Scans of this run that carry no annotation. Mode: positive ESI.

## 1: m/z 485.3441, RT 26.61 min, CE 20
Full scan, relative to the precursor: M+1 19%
<peaks>
> 465.7744 : 7
> 462.3277 : 7
> 382.9141 : 24
> 306.1090 : 25
> 291.2274 : 23
> 234.8877 : 35
> 212.1392 : 7
> 45.0329 : 100
</peaks>

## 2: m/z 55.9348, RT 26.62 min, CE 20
<peaks>
> 55.9334 : 100
> 42.8343 : 9
</peaks>

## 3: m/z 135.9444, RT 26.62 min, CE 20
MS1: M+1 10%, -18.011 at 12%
<peaks>
> 81.3339 : 16
> 73.1267 : 16
> 44.9923 : 100
</peaks>

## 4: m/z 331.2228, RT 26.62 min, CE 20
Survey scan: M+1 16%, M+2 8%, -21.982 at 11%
<peaks>
> 331.2232 : 80
> 272.9620 : 11
> 250.0051 : 33
> 244.9760 : 35
> 241.9567 : 49
> 193.9094 : 47
> 186.9162 : 36
> 174.0419 : 37
> 168.9235 : 45
> 163.9741 : 39
> 149.9030 : 22
> 146.9733 : 36
> 142.9372 : 39
> 130.9800 : 42
> 104.9494 : 33
> 89.9384 : 41
> 85.0995 : 17
> 71.0844 : 36
> 61.0385 : 19
> 57.0719 : 100
> 55.9344 : 45
> 43.0545 : 22
</peaks>

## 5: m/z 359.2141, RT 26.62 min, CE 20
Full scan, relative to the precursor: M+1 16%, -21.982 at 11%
<peaks>
> 359.2170 : 100
> 261.4856 : 16
> 114.8208 : 16
> 72.8072 : 16
> 57.0691 : 83
> 40.9623 : 69
</peaks>

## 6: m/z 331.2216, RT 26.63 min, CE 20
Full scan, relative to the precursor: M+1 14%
<peaks>
> 331.2254 : 34
> 322.3698 : 11
> 243.9030 : 19
> 219.8634 : 11
> 209.9604 : 45
> 204.9466 : 66
> 182.9015 : 56
> 178.9275 : 40
> 168.9183 : 22
> 151.9233 : 21
> 132.9042 : 52
> 130.9803 : 24
> 84.9220 : 11
> 67.0531 : 100
> 57.0690 : 59
> 57.0424 : 71
> 43.0528 : 90
</peaks>

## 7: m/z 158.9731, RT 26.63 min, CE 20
<peaks>
> 133.8303 : 8
> 75.9819 : 8
> 72.9362 : 31
> 59.0496 : 41
> 56.9423 : 100
> 55.9346 : 40
> 40.9868 : 54
</peaks>

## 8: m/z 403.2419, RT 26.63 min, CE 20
<peaks>
> 403.2399 : 100
> 392.9407 : 13
> 158.0424 : 49
> 145.7998 : 13
> 87.4315 : 13
> 65.5059 : 13
</peaks>

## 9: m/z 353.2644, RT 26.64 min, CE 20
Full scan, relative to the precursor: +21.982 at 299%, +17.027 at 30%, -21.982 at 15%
<peaks>
> 321.6957 : 17
> 235.9753 : 65
> 69.0688 : 96
> 57.0702 : 85
> 43.0557 : 100
</peaks>

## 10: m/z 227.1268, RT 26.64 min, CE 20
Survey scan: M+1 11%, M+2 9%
<peaks>
> 200.2866 : 26
> 138.9162 : 100
> 132.9018 : 26
> 60.2001 : 26
</peaks>

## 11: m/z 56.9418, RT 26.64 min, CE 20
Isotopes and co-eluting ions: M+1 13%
<peaks>
> 56.9637 : 100
</peaks>

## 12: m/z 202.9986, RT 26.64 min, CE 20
<peaks>
> 199.6154 : 28
> 144.9925 : 100
> 130.4876 : 28
</peaks>

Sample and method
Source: Homo sapiens
Instrument: Bruker TIMS tof MS
Material: urine
Extract: FASP residue (concentrate)
Sample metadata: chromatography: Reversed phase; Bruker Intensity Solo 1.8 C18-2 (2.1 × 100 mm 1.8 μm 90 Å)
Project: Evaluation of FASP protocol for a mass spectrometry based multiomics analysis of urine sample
